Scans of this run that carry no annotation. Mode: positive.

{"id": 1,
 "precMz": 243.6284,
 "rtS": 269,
 "mz": [183.102,197.118,182.096,184.107,181.087,198.124,166.075,196.111,163.062,169.087,156.081,167.079,162.056,147.044],
 "intensity": [100,30,23,14,6,6,5,5,3,3,3,2,2,2]}

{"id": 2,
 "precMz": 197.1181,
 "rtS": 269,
 "mz": [197.119,155.085,182.094,195.102,183.096,181.087,165.070,166.072,154.078,156.093,167.083,153.068,157.092,180.077],
 "intensity": [100,65,54,19,17,15,11,9,9,8,6,6,5,4]}

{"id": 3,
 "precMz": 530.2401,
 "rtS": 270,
 "mz": [225.113,183.102,226.116,224.107,184.087,182.096,185.089,227.119,197.118],
 "intensity": [100,31,16,11,8,4,1,1,1]}

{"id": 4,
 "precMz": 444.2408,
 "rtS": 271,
 "mz": [197.118,183.103,198.121,196.111,184.108,84.080,182.097,287.190,225.110,193.095,160.100,424.338,147.113,288.197],
 "intensity": [100,37,17,12,4,3,3,3,2,2,2,2,2,2]}

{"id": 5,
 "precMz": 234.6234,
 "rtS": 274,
 "mz": [183.103,197.119,182.095,172.039,184.106,181.087,196.113,116.048,99.063,144.043,91.049,166.076,155.083,198.122],
 "intensity": [100,68,26,18,17,12,12,12,11,11,9,8,8,8]}

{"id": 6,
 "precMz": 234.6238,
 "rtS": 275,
 "mz": [183.103,197.118,182.096,172.040,144.043,184.106,196.112,181.086,198.123,155.083,116.053,200.106,170.085,195.100],
 "intensity": [100,81,19,17,14,14,14,12,12,9,6,6,5,5]}

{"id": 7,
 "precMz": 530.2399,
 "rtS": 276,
 "mz": [225.114,183.102,226.116,197.119,224.107,184.088,272.129,241.107,182.096,199.099,255.126,198.120,196.115,142.938],
 "intensity": [100,30,24,18,13,9,6,6,6,4,4,2,2,2]}

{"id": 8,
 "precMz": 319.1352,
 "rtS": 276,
 "mz": [211.135,197.118,210.128,212.139,198.122,196.112,183.102,230.156,195.101,157.101,278.064,237.087,164.077,199.129],
 "intensity": [100,71,18,13,12,10,10,7,3,3,3,3,3,3]}

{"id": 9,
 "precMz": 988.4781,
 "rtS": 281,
 "mz": [211.099,500.229,212.102,210.092,501.231,502.241,373.279,499.230,183.103,413.268,355.264,213.108,503.253],
 "intensity": [100,17,14,11,6,4,3,2,2,2,1,1,1]}

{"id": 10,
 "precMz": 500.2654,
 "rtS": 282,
 "mz": [211.135,500.268,197.119,212.138,210.128,198.123,196.113,485.244,211.103,213.142],
 "intensity": [100,31,29,16,6,5,2,2,1,1]}

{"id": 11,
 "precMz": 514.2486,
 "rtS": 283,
 "mz": [225.115,183.104,226.118,224.109,184.089,182.097,211.135,227.121],
 "intensity": [100,28,14,8,7,3,2,1]}

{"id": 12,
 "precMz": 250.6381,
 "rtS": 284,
 "mz": [197.120,198.124,196.114,211.135,182.096,183.104,212.142,162.055,163.063,155.084,199.126,98.055,195.102,210.128],
 "intensity": [100,14,13,9,5,3,3,3,3,2,2,2,1,1]}

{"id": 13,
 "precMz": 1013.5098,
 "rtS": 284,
 "mz": [500.268,211.136,501.271,211.099,225.115,499.263,502.279,210.128,212.139,482.224,224.108,212.102,503.285,226.119],
 "intensity": [100,41,31,19,19,13,10,5,5,4,3,3,2,2]}

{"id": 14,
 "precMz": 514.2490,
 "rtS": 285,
 "mz": [225.115,183.104,226.118,224.109,184.089,182.098,227.121,211.099],
 "intensity": [100,33,14,11,9,5,1,1]}

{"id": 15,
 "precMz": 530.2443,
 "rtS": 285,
 "mz": [225.115,183.104,226.119,224.109,184.088,241.110,182.099,197.119,211.100],
 "intensity": [100,28,15,12,8,6,4,2,1]}

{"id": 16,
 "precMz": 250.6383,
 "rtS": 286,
 "mz": [197.119,196.113,181.090,148.079,151.090,195.106,158.065,211.133,91.054,168.091,189.087,121.062,163.063,145.053],
 "intensity": [100,25,11,7,6,6,4,4,4,4,4,4,4,4]}

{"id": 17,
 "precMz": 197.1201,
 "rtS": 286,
 "mz": [197.120,182.096,155.085,181.089,154.078,166.076,195.105,183.100,156.089,153.070,168.090,180.083,167.084,129.069],
 "intensity": [100,63,61,30,17,12,11,11,10,8,7,6,5,3]}

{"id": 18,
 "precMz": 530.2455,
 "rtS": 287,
 "mz": [225.115,183.104,241.111,197.120,226.120,224.109,211.098,184.090,182.098,272.130,198.124,252.105,196.113,199.101],
 "intensity": [100,31,30,19,11,10,6,6,5,4,4,4,4,4]}

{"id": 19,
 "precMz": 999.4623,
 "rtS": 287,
 "mz": [211.099,197.121,225.116,500.235,198.121,482.223,501.236,210.094,212.105,196.110,211.133,502.254,183.105,483.230],
 "intensity": [100,95,35,34,18,17,14,13,10,8,8,7,7,7]}

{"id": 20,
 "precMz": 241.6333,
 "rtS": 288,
 "mz": [197.120,183.104,182.097,172.040,198.123,196.113,211.135,181.090,98.055,116.048,155.084,184.109,166.078,165.070],
 "intensity": [100,64,20,15,13,13,12,10,9,7,6,6,5,5]}

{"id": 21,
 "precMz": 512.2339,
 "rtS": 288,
 "mz": [225.115,183.104,226.119,224.109,184.090,182.098,211.136,465.258],
 "intensity": [100,25,12,9,6,2,1,1]}

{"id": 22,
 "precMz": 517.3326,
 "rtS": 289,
 "mz": [225.116,226.119,183.104,184.107,184.089,227.122,211.136,185.092,224.108,211.099,147.076,501.375,325.258,197.119],
 "intensity": [100,25,24,7,6,2,2,2,2,1,1,1,1,1]}

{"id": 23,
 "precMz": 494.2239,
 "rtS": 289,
 "mz": [211.136,210.130,197.121,183.104,225.116,196.113,447.250,465.257,211.099,212.141,411.223,224.110,226.121,195.105],
 "intensity": [100,51,23,20,13,11,9,7,5,5,5,4,4,4]}

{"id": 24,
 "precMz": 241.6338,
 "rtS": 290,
 "mz": [197.121,198.121,211.135,196.113,98.056,210.130,181.093,106.071,166.081,182.094,212.136,117.055,99.064,155.099],
 "intensity": [100,19,19,19,13,9,9,7,6,6,6,5,5,5]}

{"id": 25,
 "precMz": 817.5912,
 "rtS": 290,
 "mz": [355.267,373.278,356.270,374.281,337.255,159.119,319.245,338.257,357.272,173.134,207.139,161.133,343.264,313.219],
 "intensity": [100,48,26,13,11,6,3,3,3,3,3,2,2,2]}

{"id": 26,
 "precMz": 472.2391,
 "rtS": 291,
 "mz": [183.104,184.108,182.098],
 "intensity": [100,12,11]}

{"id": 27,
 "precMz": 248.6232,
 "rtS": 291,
 "mz": [197.121,211.137,183.104,98.056,198.124,106.072,196.115,214.126,182.099,172.040,166.077,156.093,165.069,195.107],
 "intensity": [100,20,19,18,17,13,13,9,8,8,7,5,5,4]}

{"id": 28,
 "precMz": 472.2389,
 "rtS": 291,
 "mz": [183.104,184.107,182.097,199.100,447.244,109.067,181.090,166.077,431.284],
 "intensity": [100,13,11,2,2,1,1,1,1]}

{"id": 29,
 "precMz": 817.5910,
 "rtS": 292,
 "mz": [355.267,373.278,356.270,337.257,374.283,353.252,391.288,338.259,159.119,357.273,371.264,389.274,173.133,319.246],
 "intensity": [100,58,22,17,14,6,6,5,5,4,4,3,3,3]}

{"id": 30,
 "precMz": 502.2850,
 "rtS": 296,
 "mz": [197.120,211.136,502.286,211.100,212.140,198.123,196.114,212.103,210.130,183.104,210.093,487.261,500.273,199.130],
 "intensity": [100,81,49,46,17,14,13,8,8,6,4,4,2,2]}

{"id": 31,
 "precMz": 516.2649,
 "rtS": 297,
 "mz": [225.115,184.088,226.120,183.104,224.109,211.100,197.120,211.136,185.092,227.121,182.095,263.062,198.120,212.143],
 "intensity": [100,22,22,11,9,5,5,4,3,3,2,2,2,1]}

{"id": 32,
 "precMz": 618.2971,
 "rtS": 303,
 "mz": [540.012,183.104,207.104,225.115,477.992,345.156,558.020,208.108,475.998,413.980,455.992,498.256,184.110,211.132],
 "intensity": [100,79,72,50,47,30,27,20,19,17,17,16,15,13]}

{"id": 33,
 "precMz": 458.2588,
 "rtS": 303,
 "mz": [183.104,184.107,182.098,179.095,456.316,211.098],
 "intensity": [100,14,11,3,2,1]}

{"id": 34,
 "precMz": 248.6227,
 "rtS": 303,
 "mz": [197.120,211.136,196.114,98.056,212.138,106.071,198.124,210.129,169.087,146.060,177.085,183.106,214.120,147.046],
 "intensity": [100,34,18,8,6,6,6,6,5,5,5,4,3,3]}

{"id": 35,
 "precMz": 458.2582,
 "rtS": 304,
 "mz": [183.104,184.107,182.097,179.093,181.087,211.100,166.076,185.110,180.082],
 "intensity": [100,18,10,2,1,1,1,1,1]}

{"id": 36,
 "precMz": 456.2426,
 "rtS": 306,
 "mz": [183.104,184.107,182.098],
 "intensity": [100,14,10]}

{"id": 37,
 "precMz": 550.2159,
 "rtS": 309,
 "mz": [277.077,196.111,195.105,278.080,276.072,197.115,279.074,194.100,213.114,159.067,183.104,228.105],
 "intensity": [100,51,46,14,9,8,6,4,3,2,2,1]}

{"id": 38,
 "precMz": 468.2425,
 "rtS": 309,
 "mz": [195.104,199.099,196.107,198.092,274.145,194.099,183.105,468.242,197.117,146.062,164.072,170.097,465.285,360.144],
 "intensity": [100,40,20,17,14,8,6,6,5,5,4,4,3,3]}

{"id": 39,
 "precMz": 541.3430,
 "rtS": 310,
 "mz": [235.136,183.104,236.142,251.131,195.103,184.108,263.062,166.054,440.315,253.144,339.271,162.113,321.259,265.060],
 "intensity": [100,78,41,36,32,31,30,29,29,25,19,19,14,12]}

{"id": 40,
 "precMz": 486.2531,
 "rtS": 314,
 "mz": [197.120,198.123,196.113,183.105,484.306,184.111,225.116,413.272,177.077,486.250],
 "intensity": [100,14,11,8,7,2,1,1,1,1]}

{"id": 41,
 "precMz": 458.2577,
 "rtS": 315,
 "mz": [183.104,184.107,182.097,325.254,179.094,147.117,371.259,185.110,166.076],
 "intensity": [100,14,10,4,2,2,1,1,1]}

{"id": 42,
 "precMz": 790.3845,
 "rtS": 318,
 "mz": [409.164,105.070,183.104,387.183,121.066,267.124,410.172,388.185,403.249,337.106,129.056,337.237,335.219,401.231],
 "intensity": [100,45,44,41,37,26,20,19,14,13,11,10,10,9]}

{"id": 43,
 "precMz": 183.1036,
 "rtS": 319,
 "mz": [183.103,181.088,166.077,167.078,168.079,165.070,180.082,116.061,154.076,153.070,140.060,164.060,143.075,152.063],
 "intensity": [100,64,63,22,16,14,12,7,6,6,5,5,4,3]}

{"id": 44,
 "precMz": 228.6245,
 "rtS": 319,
 "mz": [183.103,166.077,184.107,199.075,182.096,167.080,181.088,174.055,165.071,168.081,129.034,146.061,147.044,200.077],
 "intensity": [100,36,21,20,18,12,10,9,9,5,5,4,4,4]}

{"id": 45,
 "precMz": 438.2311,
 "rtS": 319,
 "mz": [183.103,182.097,400.325,139.050,184.108,417.322,157.100,336.193,181.088,354.201,435.295,93.071,335.189,163.149],
 "intensity": [100,18,12,9,9,8,7,7,7,7,7,6,5,5]}

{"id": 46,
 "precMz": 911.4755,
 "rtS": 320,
 "mz": [183.103,184.107,182.097,456.310,458.328,159.068],
 "intensity": [100,13,13,3,2,1]}

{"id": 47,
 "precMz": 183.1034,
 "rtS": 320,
 "mz": [183.103,181.088,166.077,165.069,180.081,167.076,168.079,153.069,116.060,154.082,141.069,169.064,155.081,142.077],
 "intensity": [100,69,65,23,22,17,11,8,7,7,5,5,5,4]}

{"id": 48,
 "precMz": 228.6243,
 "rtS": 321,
 "mz": [183.103,166.077,199.074,182.096,184.109,181.087,167.080,174.054,165.069,146.060,147.045,168.080,129.034,175.057],
 "intensity": [100,34,26,20,19,11,10,7,6,5,4,4,4,3]}

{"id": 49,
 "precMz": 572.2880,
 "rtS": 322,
 "mz": [281.140,492.242,207.103,211.133,233.119,183.105,220.112,518.257,536.269,528.261,255.125,506.253,221.118,494.250],
 "intensity": [100,98,97,86,79,68,65,59,51,50,39,37,36,34]}

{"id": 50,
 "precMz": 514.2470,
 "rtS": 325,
 "mz": [225.114,183.103,226.117,224.107,184.087,182.097,211.134,257.141,227.120,185.090],
 "intensity": [100,30,16,11,8,4,4,3,1,1]}

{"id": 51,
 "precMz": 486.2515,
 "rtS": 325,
 "mz": [213.114,214.118,274.145,212.108,198.090,146.060,256.135,185.119,164.072,486.252,275.149,148.075,197.085,159.067],
 "intensity": [100,14,11,10,8,7,3,2,2,2,2,2,1,1]}

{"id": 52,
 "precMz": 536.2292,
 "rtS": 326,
 "mz": [536.229,183.102,197.118,263.061,211.139,225.114,533.341,465.257,182.095,447.248,410.155,411.166,264.060,429.222],
 "intensity": [100,74,29,25,22,21,20,19,17,13,13,11,11,11]}

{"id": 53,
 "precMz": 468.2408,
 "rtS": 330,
 "mz": [197.119,198.122,196.112,183.103,182.096,468.243],
 "intensity": [100,13,11,6,3,1]}

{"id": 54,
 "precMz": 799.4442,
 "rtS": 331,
 "mz": [409.164,413.267,197.119,410.167,373.276,391.286,196.112,198.123,355.265,414.273,486.250,411.254,183.102,374.278],
 "intensity": [100,86,75,22,19,14,11,10,10,7,7,6,6,5]}

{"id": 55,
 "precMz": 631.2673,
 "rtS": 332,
 "mz": [326.140,168.092,340.154,325.134,327.145,358.132,341.158,211.137,169.096,183.103,167.083,182.096,197.118,400.173],
 "intensity": [100,53,40,21,18,16,14,13,10,9,8,8,7,6]}

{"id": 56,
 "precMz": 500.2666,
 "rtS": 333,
 "mz": [211.135,197.118,500.266,212.140,227.093,198.122,374.200,196.113,210.127,199.099,375.205,387.170,211.098,213.145],
 "intensity": [100,46,38,27,24,13,13,12,10,8,5,4,4,4]}

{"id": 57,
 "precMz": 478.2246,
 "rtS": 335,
 "mz": [197.119,211.134,211.099,183.103,196.111,136.075,210.092,478.221,182.080,225.112,203.145,198.119,165.064,149.101],
 "intensity": [100,66,36,32,27,26,26,21,13,10,10,8,8,8]}

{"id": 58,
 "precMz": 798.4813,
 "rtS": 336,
 "mz": [197.118,183.103,409.163,198.123,410.168,409.235,196.112,182.095,411.255,136.075,495.337,405.262,491.344,485.238],
 "intensity": [100,39,31,16,11,10,7,7,6,5,5,4,4,4]}

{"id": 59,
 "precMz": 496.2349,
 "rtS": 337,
 "mz": [225.114,183.103,226.118,224.108,184.107,184.088,182.097,197.116,211.132,209.116,431.248,463.238,227.122,449.254],
 "intensity": [100,35,14,9,9,6,4,3,3,2,2,2,1,1]}

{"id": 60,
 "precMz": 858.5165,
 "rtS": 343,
 "mz": [470.255,197.118,471.259,198.122,469.249,196.112,472.262],
 "intensity": [100,74,30,11,10,8,4]}

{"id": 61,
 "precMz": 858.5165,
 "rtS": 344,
 "mz": [470.255,197.118,471.258,469.250,198.122,196.112,472.261,433.232],
 "intensity": [100,95,29,14,12,12,5,2]}

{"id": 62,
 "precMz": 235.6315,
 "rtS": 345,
 "mz": [183.103,197.119,182.096,184.106,198.122,166.075,181.087,196.111,162.054,147.045,163.063,171.102,146.060,165.072],
 "intensity": [100,29,20,12,8,7,6,5,2,2,2,2,2,2]}

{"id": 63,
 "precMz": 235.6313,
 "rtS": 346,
 "mz": [183.102,197.118,182.096,184.106,198.125,196.110,131.070,166.073,163.061,147.042,181.087,169.088,158.063,128.050],
 "intensity": [100,23,16,9,8,6,5,4,4,4,4,2,2,2]}

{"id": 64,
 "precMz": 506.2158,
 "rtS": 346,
 "mz": [506.215,197.118,211.097,183.101,490.263,472.244,212.101,198.124,211.130,212.141,445.199,426.244,444.257,504.371],
 "intensity": [100,86,33,24,20,16,14,12,8,7,7,7,7,7]}

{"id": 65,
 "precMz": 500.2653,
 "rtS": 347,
 "mz": [225.113,183.103,226.116,184.087,224.106,182.096,227.120,197.118,185.089],
 "intensity": [100,41,20,9,6,3,2,2,2]}

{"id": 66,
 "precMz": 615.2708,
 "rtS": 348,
 "mz": [326.139,168.092,327.143,325.133,225.114,169.095,328.146,167.086,615.270,226.115],
 "intensity": [100,32,24,11,6,3,3,3,1,1]}

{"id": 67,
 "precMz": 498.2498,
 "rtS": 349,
 "mz": [225.113,183.102,226.116,184.087,224.107,182.096,185.091,227.120],
 "intensity": [100,37,15,9,9,4,1,1]}

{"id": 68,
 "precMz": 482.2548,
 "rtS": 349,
 "mz": [211.134,197.118,482.255,212.137,196.112,198.122,210.128,467.228,277.180,276.174,211.098,109.065,183.103,358.164],
 "intensity": [100,85,55,18,17,12,11,5,3,3,2,2,2,2]}

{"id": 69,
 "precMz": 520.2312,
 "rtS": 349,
 "mz": [520.231,225.113,197.118,226.117,183.103,184.106,500.336,184.084,227.117,198.121,518.342,231.080,510.218,444.136],
 "intensity": [100,19,10,9,9,4,4,3,3,2,2,2,1,1]}

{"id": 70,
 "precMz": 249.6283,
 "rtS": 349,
 "mz": [183.102,184.108,225.113,182.096,163.064,226.118,169.085,165.070,156.091,168.080,181.085,174.055,166.077,167.074],
 "intensity": [100,31,21,17,8,8,4,4,4,4,4,4,3,3]}

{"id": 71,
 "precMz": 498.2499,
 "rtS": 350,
 "mz": [225.113,183.102,226.116,224.107,184.087,182.096,227.121,185.090],
 "intensity": [100,37,15,11,10,5,1,1]}

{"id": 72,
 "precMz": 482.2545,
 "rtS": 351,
 "mz": [197.118,211.134,482.254,196.111,212.138,210.128,198.122,467.233,211.102,276.174,109.064,195.101,277.177,182.095],
 "intensity": [100,91,49,18,17,12,10,3,3,3,3,2,2,2]}

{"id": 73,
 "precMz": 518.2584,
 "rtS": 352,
 "mz": [197.118,198.122,211.134,196.112,516.329,183.103,212.134,498.320,182.095,184.110,199.122,440.280,210.129,121.102],
 "intensity": [100,13,12,12,7,5,4,2,2,1,1,1,1,1]}

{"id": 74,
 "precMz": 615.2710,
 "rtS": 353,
 "mz": [326.140,168.091,327.142,325.132,615.272,211.134,183.102,597.254,167.084,263.060,168.123,328.152,121.110,169.098],
 "intensity": [100,32,19,15,6,4,3,3,2,2,2,2,2,2]}

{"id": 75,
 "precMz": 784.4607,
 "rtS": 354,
 "mz": [183.102,495.333,182.096,184.105,477.321,496.335,377.232,305.210,459.312,478.325,197.122,748.440,378.240,472.241],
 "intensity": [100,17,10,9,5,4,3,3,3,2,2,2,1,1]}

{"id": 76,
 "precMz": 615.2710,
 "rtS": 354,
 "mz": [326.140,168.091,327.144,335.217,328.145,325.235,612.334,183.103,325.132,195.103,211.129,613.344,235.130,612.426],
 "intensity": [100,35,26,21,18,17,16,15,15,14,13,11,10,8]}

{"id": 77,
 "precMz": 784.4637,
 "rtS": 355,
 "mz": [183.103,182.096,184.106,495.334,477.321,472.234,305.210,496.334,377.229,459.311,189.114,478.328,125.097,748.442],
 "intensity": [100,13,11,6,4,3,2,2,2,2,2,2,2,1]}

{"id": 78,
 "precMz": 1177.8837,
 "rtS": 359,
 "mz": [357.279,358.282,375.289,785.592,339.269,786.594,359.285,376.291,373.272,355.263,767.582,183.103,393.296,787.599],
 "intensity": [100,27,15,9,6,5,3,3,3,3,2,2,1,1]}

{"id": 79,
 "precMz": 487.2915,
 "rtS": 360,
 "mz": [197.118,211.134,484.270,212.137,198.122,487.291,485.274,196.112,210.128,469.246,213.143,471.261,472.265,199.124],
 "intensity": [100,72,29,22,21,19,19,12,4,2,2,2,1,1]}

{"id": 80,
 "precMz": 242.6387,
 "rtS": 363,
 "mz": [197.118,198.121,196.111,211.133,182.094,163.062,212.140,183.103,155.084,181.088,146.059,147.044,210.125,195.103],
 "intensity": [100,16,14,8,5,4,3,3,2,2,2,1,1,1]}

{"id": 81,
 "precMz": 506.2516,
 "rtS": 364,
 "mz": [211.133,506.252,197.119,212.138,198.118,484.274,195.100,236.147,485.263,210.124,179.109,213.139,399.325,367.222],
 "intensity": [100,49,17,14,6,5,5,5,5,4,4,4,3,3]}

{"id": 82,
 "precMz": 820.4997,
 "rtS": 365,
 "mz": [337.235,484.271,485.275,338.237,197.118,335.218,211.134,339.246,483.261,506.252,486.265,210.129,337.099,183.106],
 "intensity": [100,56,18,17,8,7,7,7,6,3,2,2,2,2]}

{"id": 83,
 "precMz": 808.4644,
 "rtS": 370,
 "mz": [183.103,184.105,182.095,519.330,197.118,501.329,211.136,472.233,518.322,339.253,520.332,502.331,473.238,772.440],
 "intensity": [100,19,11,9,6,5,3,3,3,2,2,2,2,2]}

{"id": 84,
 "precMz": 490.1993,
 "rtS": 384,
 "mz": [217.063,219.061,218.067,216.057,197.117,183.103,181.089,220.066,198.122,196.112,487.331],
 "intensity": [100,21,14,9,5,4,3,3,1,1,1]}

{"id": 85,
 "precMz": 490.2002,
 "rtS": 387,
 "mz": [211.134,197.119,217.065,183.102,212.137,219.060,218.064,210.133,196.112,121.102,319.188,198.125,299.257,442.254],
 "intensity": [100,53,47,36,27,22,18,11,10,8,7,7,7,6]}

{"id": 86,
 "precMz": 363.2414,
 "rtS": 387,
 "mz": [197.119,211.135,100.111,212.138,196.113,210.129,198.121,203.095,183.110,96.058,119.082,302.082,182.113,213.173],
 "intensity": [100,84,21,18,16,12,11,8,5,3,3,3,3,3]}

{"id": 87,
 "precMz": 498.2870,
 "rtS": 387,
 "mz": [211.134,184.073,498.287,197.118,212.139,211.096,210.125,198.122,196.113,125.000,183.103,185.079,209.080,483.263],
 "intensity": [100,88,76,66,21,12,11,8,7,6,4,4,3,3]}

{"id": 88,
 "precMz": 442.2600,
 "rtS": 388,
 "mz": [197.118,442.260,211.134,198.121,196.114,427.235,212.139,428.239,210.127,317.161,315.146,213.140],
 "intensity": [100,46,46,18,8,7,5,3,2,2,1,1]}

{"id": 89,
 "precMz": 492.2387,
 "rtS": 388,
 "mz": [211.133,197.119,196.112,198.120,492.240,212.138,210.127,183.100,489.339,490.344,184.075,434.212,213.151,210.103],
 "intensity": [100,75,22,19,17,14,13,9,8,6,6,4,4,4]}

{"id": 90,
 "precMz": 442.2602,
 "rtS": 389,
 "mz": [197.118,442.259,211.134,198.121,196.112,427.235,212.139,210.128,428.241,317.161],
 "intensity": [100,40,34,15,10,8,6,3,3,2]}

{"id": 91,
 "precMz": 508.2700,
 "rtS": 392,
 "mz": [508.270,235.134,236.140,234.126,237.146,220.112,268.133,219.106,221.116,233.120,269.133,267.125],
 "intensity": [100,100,54,11,7,6,4,2,2,2,2,1]}

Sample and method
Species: Mus musculus
MS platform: impact
Health: healthy
Extract: methanol-water (1:1)
Material: caecum tissue
Method: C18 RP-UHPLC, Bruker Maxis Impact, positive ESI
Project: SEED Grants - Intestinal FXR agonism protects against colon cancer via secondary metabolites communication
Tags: SEED Grants, Mouse, GNPS, Metabolomics
